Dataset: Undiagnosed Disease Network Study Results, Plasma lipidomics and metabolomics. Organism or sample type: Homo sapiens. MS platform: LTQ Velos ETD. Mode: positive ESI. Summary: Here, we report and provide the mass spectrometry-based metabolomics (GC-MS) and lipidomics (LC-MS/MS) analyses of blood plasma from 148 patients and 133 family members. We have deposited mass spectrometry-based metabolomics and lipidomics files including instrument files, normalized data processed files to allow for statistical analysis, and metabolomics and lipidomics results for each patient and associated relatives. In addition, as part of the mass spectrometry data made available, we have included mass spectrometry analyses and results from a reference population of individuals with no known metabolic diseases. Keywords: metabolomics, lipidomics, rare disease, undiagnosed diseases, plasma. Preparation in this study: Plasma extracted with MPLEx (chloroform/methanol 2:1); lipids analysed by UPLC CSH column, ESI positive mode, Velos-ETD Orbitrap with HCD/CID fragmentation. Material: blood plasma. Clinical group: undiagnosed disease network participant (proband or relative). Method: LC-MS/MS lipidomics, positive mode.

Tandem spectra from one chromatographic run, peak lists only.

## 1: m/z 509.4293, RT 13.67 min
123.0896/3%
154.0529/30%
356.2195/100%
478.3172/30%

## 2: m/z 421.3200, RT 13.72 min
85.0432/37%
127.0252/77%
128.0176/62%
129.0725/13%
148.9727/47%
150.0012/37%
150.9571/23%
154.9489/4%
275.3011/43%
276.2096/93%
277.1487/100%
294.0806/25%
295.1277/33%
321.2193/4%
360.9655/4%
362.9856/5%
403.3148/9%
404.3997/4%

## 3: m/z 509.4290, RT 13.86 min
154.0372/31%
356.1945/100%
357.2524/3%
478.2840/26%
491.1726/4%

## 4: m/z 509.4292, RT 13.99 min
123.1426/3%
154.0328/30%
356.1976/100%
478.2794/27%
491.2355/5%

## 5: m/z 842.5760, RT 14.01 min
183.9875/7%
441.2645/5%
463.1454/6%
485.1922/5%
486.2792/10%
522.6411/5%
543.0596/5%
550.2665/8%
637.4800/7%
639.0879/6%
658.6155/5%
697.5653/6%
709.4397/5%
713.0079/10%
724.3688/8%
726.3232/10%
756.8420/13%
757.5647/100%
760.5796/6%
781.6902/10%
782.5057/25%
783.4565/22%
786.3026/8%
796.4072/9%
798.1987/9%
799.2330/5%
806.3295/6%
824.3721/10%

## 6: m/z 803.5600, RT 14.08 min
184.0725/18%
219.1737/100%
220.1772/75%
221.1803/18%

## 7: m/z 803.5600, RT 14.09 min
203.0919/9%
204.0997/4%
219.1508/100%
220.1512/80%
221.1449/22%
729.6364/4%
730.4746/8%
784.8548/5%
785.8276/12%
786.4775/29%

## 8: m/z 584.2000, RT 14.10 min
237.0789/100%
238.0793/33%
239.0754/58%
311.0971/5%
313.0948/6%

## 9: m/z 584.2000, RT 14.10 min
237.0843/22%
238.0885/10%
239.0767/16%
373.1389/5%
534.2158/11%
535.1202/100%

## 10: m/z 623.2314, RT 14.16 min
130.9086/10%
145.1502/17%
147.0207/21%
157.0572/21%
169.0176/18%
171.0727/19%
173.1195/11%
183.1629/12%
194.9943/13%
199.0931/14%
200.9904/15%
203.1902/12%
239.1563/16%
267.1998/20%
287.1360/11%
313.2147/82%
337.2495/100%
367.3044/15%
371.1342/11%
503.1344/15%
531.3739/11%
538.9420/18%
549.1503/16%
563.0568/20%
567.2628/11%
604.5153/17%
605.5076/22%
614.8209/11%

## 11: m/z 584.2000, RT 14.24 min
237.0789/100%
238.0794/30%
239.0753/55%
311.0973/5%
313.0947/6%

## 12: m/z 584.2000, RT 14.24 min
237.0241/23%
238.0175/9%
239.0167/16%
313.0815/3%
373.0706/5%
534.4058/10%
535.0752/100%

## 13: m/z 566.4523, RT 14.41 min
140.0414/8%
167.9253/23%
183.9930/45%
209.8383/5%
212.0794/8%
392.3216/6%
397.3451/4%
400.1990/7%
405.9568/5%
442.7808/4%
450.7994/13%
477.7318/11%
480.7025/6%
482.0032/19%
483.9378/10%
489.4805/40%
491.3689/4%
506.5536/14%
507.3613/41%
508.1379/11%
509.8964/8%
522.6827/5%
530.4871/13%
537.3459/6%
546.7843/5%
548.5398/100%
549.4869/62%
559.6697/10%

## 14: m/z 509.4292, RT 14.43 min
123.0661/3%
154.0949/32%
356.2880/100%
357.3016/6%
451.2972/3%
478.3583/36%
491.4396/4%

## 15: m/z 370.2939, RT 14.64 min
81.0969/7%
95.0287/3%
98.0994/9%
123.0552/95%
154.0895/35%
199.1219/21%
217.2170/7%
233.2467/3%
234.1801/3%
243.1632/4%
310.1552/5%
311.2651/7%
339.3325/9%
370.2903/100%

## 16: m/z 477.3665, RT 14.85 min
181.1478/5%
211.0338/6%
242.2213/6%
259.0867/8%
291.9375/5%
310.2448/80%
324.1968/6%
337.2165/50%
351.3421/10%
357.2036/10%
360.7126/6%
370.0773/12%
371.3503/4%
389.1868/6%
392.8854/15%
396.1860/13%
403.1270/11%
417.4147/32%
418.0332/10%
419.1822/30%
421.4784/15%
431.2812/13%
435.3496/5%
439.9449/5%
445.4119/20%
459.3483/56%
460.2489/100%
468.8713/14%

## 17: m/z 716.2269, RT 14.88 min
147.0649/5%
149.0443/10%
163.0601/3%
184.0731/6%
207.0320/5%
221.0844/4%
223.0634/14%
225.0429/7%
237.0790/63%
266.9983/18%
281.0506/27%
285.0093/17%
299.0613/12%
341.0172/54%
355.0691/100%
359.0275/21%
371.1005/6%
429.0875/16%
532.4623/3%

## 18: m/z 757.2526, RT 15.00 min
241.1449/16%
244.2813/25%
373.0084/17%
397.4548/14%
418.3198/30%
475.0622/14%
492.2034/29%
549.4532/16%
595.0768/15%
597.5322/13%
601.3736/16%
625.1075/22%
628.5731/30%
633.4632/17%
667.3854/15%
669.0441/17%
670.1837/36%
672.1473/34%
673.1569/19%
697.4562/100%
698.6959/56%
700.5568/22%
701.5068/26%
714.6128/18%
722.3597/33%
727.4370/25%
738.9598/49%
739.8820/55%

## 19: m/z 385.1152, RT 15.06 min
147.0653/18%
149.0445/28%
163.0601/34%
181.0708/4%
281.0505/100%
297.0452/67%
299.0608/41%
385.1160/43%

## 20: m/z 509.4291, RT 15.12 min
154.0541/28%
356.1937/100%
357.2461/7%
478.3117/26%
479.3560/4%
491.2736/6%

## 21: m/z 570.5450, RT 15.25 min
121.0085/6%
123.0725/7%
135.0472/8%
137.0196/7%
149.0306/6%
151.0423/5%
153.1307/3%
163.0516/3%
172.1765/3%
207.1575/4%
225.1051/49%
226.0988/3%
254.2196/19%
272.2053/100%
328.3116/13%
371.2291/7%
496.4232/9%
552.6566/3%
553.4575/10%

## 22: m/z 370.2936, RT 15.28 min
81.0744/13%
95.1049/4%
98.0362/13%
122.9913/100%
154.1413/34%
175.1574/3%
189.1668/4%
199.1201/21%
215.1707/3%
217.0690/5%
244.1601/6%
259.2057/4%
311.1897/4%
339.3089/6%

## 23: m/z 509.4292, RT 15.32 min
123.1364/4%
154.0686/32%
356.2876/100%
357.2966/5%
449.2453/3%
478.4202/27%
492.4085/4%

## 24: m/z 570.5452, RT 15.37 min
121.0389/6%
123.0057/6%
124.9186/4%
135.0188/10%
137.0022/5%
149.0511/8%
150.9847/3%
153.1084/4%
158.1293/5%
163.1269/4%
172.1691/4%
207.2511/5%
225.1792/52%
254.2431/20%
271.3161/8%
272.2756/100%
328.2861/15%
496.4550/12%
514.2702/9%

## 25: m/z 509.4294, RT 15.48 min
154.0542/19%
356.3055/62%
357.3598/3%
478.3570/16%
479.3945/2%
509.4220/100%

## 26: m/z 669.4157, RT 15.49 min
95.9193/27%
120.9533/30%
129.9338/35%
207.9287/28%
218.1664/33%
223.8698/29%
247.8632/33%
353.0043/28%
417.1074/29%
460.2246/33%
499.2402/100%
555.3010/82%
573.9148/31%

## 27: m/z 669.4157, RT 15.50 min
309.2630/9%
344.4047/9%
362.2784/8%
385.3300/27%
393.0771/10%
425.2462/10%
430.0886/19%
436.0403/9%
455.3453/17%
477.3435/9%
531.3884/12%
544.4540/9%
565.4860/8%
577.6293/11%
578.5099/9%
582.3296/9%
592.4452/14%
598.5029/8%
609.1962/22%
611.2399/100%
612.0427/13%
613.3440/25%
624.5027/16%
632.7277/10%
633.3987/8%
650.4723/21%
651.5171/52%
652.5179/19%

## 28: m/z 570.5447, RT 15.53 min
120.9928/5%
123.0650/6%
135.0170/9%
137.0480/7%
149.0854/7%
151.0601/5%
153.0704/3%
158.0922/4%
163.1009/3%
172.1167/4%
207.1424/4%
225.1043/41%
254.2114/18%
271.2267/6%
272.1964/100%
328.2393/16%
496.5042/12%
514.3733/5%

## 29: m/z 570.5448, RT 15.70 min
121.0557/4%
123.0046/6%
125.0217/3%
135.0254/9%
137.0652/3%
149.0229/7%
151.0879/3%
153.0914/3%
163.0531/3%
172.0922/3%
207.1416/6%
225.0938/42%
254.1929/20%
271.2555/7%
272.2111/100%
328.2409/13%
496.5051/11%

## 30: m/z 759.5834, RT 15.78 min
184.0849/42%
257.0810/6%
283.1259/9%
479.4143/6%
491.2597/9%
502.2429/6%
514.4233/13%
524.4171/7%
570.5403/38%
572.5648/13%
573.6204/17%
599.3337/6%
622.5956/7%
658.3538/8%
660.3542/7%
682.0185/8%
684.4427/9%
697.3956/6%
698.6497/17%
699.5430/40%
700.4447/42%
701.3433/47%
716.0781/8%
741.6671/19%
742.7208/28%
743.8738/15%
749.5118/7%
759.5920/100%

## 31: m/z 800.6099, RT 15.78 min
146.9815/46%
184.0730/31%
513.2357/3%
521.3004/3%
570.5462/5%
595.4708/18%
617.4522/100%
712.4916/5%
713.4909/8%
741.4468/16%

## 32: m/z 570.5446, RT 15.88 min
121.0252/4%
123.0308/4%
135.0048/9%
137.1338/5%
149.0957/6%
151.1596/3%
153.0955/3%
158.2081/3%
163.1408/3%
172.1741/3%
225.2455/35%
254.2450/18%
272.3169/82%
273.1444/4%
328.3502/11%
496.5643/12%
570.5387/100%

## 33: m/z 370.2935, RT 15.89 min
79.0429/3%
81.0431/16%
95.0794/3%
98.0840/16%
121.1271/3%
123.0282/100%
135.0288/3%
147.1084/3%
149.0916/4%
154.0921/31%
161.0697/4%
199.0523/31%
217.2103/9%
257.2945/5%
310.2204/3%
311.3260/6%
339.2802/5%
361.3720/6%

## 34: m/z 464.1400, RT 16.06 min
147.0656/10%
149.0446/14%
167.0560/4%
219.8675/4%
223.7595/3%
227.0412/5%
239.0303/4%
318.6578/4%
326.9813/5%
332.0185/4%
341.0182/22%
342.0182/18%
343.0150/100%
359.0294/7%
360.0265/7%
361.0250/54%
431.0854/28%

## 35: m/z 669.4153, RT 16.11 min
356.0139/3%
543.4336/4%
544.6119/9%
545.3680/9%
610.7191/6%
611.4082/91%
622.5230/3%
651.3587/5%
652.7117/3%
669.4062/100%

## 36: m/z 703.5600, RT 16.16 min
183.9876/100%
185.0056/30%
186.0966/11%
685.4931/9%

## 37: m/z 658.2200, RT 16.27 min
163.0602/7%
237.0790/100%
238.0796/31%
239.0755/43%
311.0974/6%
313.0955/4%

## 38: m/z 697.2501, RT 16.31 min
396.1050/6%
505.1544/6%
514.4940/3%
516.4307/31%
517.5123/38%
519.6556/4%
534.5124/19%
535.4500/4%
555.4496/6%
599.6782/3%
638.5124/100%
678.5539/5%
679.3221/8%
688.3904/7%

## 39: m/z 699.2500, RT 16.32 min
262.2151/13%
312.2928/7%
426.2743/4%
453.3573/7%
477.4222/9%
515.3482/5%
516.7659/9%
517.5490/4%
520.6827/4%
575.5515/5%
577.8592/6%
596.0548/10%
612.4056/17%
621.5283/7%
628.5361/5%
639.3149/100%
640.4573/31%
641.3786/4%
663.1115/7%
667.4781/7%
678.5348/17%
680.6335/32%
681.6354/4%
682.2652/25%

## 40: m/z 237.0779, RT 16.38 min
104.0462/100%
122.0430/8%
140.1123/4%
144.0300/3%
149.1477/4%
159.0639/10%
164.1569/6%
167.1660/8%
180.9941/5%
195.9787/6%
219.2527/28%
220.0652/5%

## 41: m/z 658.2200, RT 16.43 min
163.0600/8%
237.0788/100%
238.0794/30%
239.0751/39%
311.0973/5%
313.0960/5%

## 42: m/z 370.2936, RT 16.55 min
81.1120/11%
98.1070/13%
121.0590/4%
123.0607/100%
147.0909/3%
154.1815/50%
161.0305/5%
175.1971/4%
189.2233/7%
199.1212/29%
217.1294/13%
229.2129/6%
233.1985/4%
243.1290/7%
257.2283/5%
259.3134/5%
260.3104/3%
273.2975/4%
274.2407/4%
287.3060/4%
339.3130/11%
355.3210/4%

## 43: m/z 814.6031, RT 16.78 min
146.9816/13%
184.0727/100%
276.7441/3%
390.9980/4%
532.9121/4%
543.6915/4%
609.4816/8%
631.4702/41%
641.0656/3%
741.0250/3%
755.4646/6%
796.5727/6%

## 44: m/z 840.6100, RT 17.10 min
184.0558/16%
603.5637/18%
627.5265/12%
643.6182/3%
653.5219/10%
654.5181/12%
655.5165/100%
657.7192/3%
753.5298/9%
780.4631/19%
781.4484/23%
782.5711/31%
796.7086/4%
802.5220/29%
803.5358/8%
832.0933/3%

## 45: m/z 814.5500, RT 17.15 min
627.5547/13%
628.5549/31%
629.5002/100%

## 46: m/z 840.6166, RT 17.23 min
502.1724/6%
599.3667/6%
653.5676/13%
654.4791/15%
655.5123/98%
657.3729/3%
742.5547/3%
753.4161/4%
780.6059/3%
781.4771/10%
782.4799/100%
796.6785/6%

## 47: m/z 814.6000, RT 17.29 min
627.5345/12%
628.5848/19%
629.5311/100%
673.4861/18%
756.5210/24%

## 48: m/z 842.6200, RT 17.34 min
464.0693/6%
502.1562/9%
503.3339/3%
508.2374/3%
600.0906/12%
655.2855/3%
782.6929/4%
783.5007/9%
784.5976/52%
804.4271/100%
805.5020/26%

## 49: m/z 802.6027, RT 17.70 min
124.9993/3%
146.9813/11%
184.0730/100%
185.0765/10%
444.2195/4%
445.2197/3%
597.4855/3%
619.4681/30%
720.4529/18%

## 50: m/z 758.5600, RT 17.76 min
183.9861/100%
184.9944/24%
185.9864/11%

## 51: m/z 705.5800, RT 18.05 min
124.9995/3%
184.0730/100%
185.0765/26%
186.0773/11%
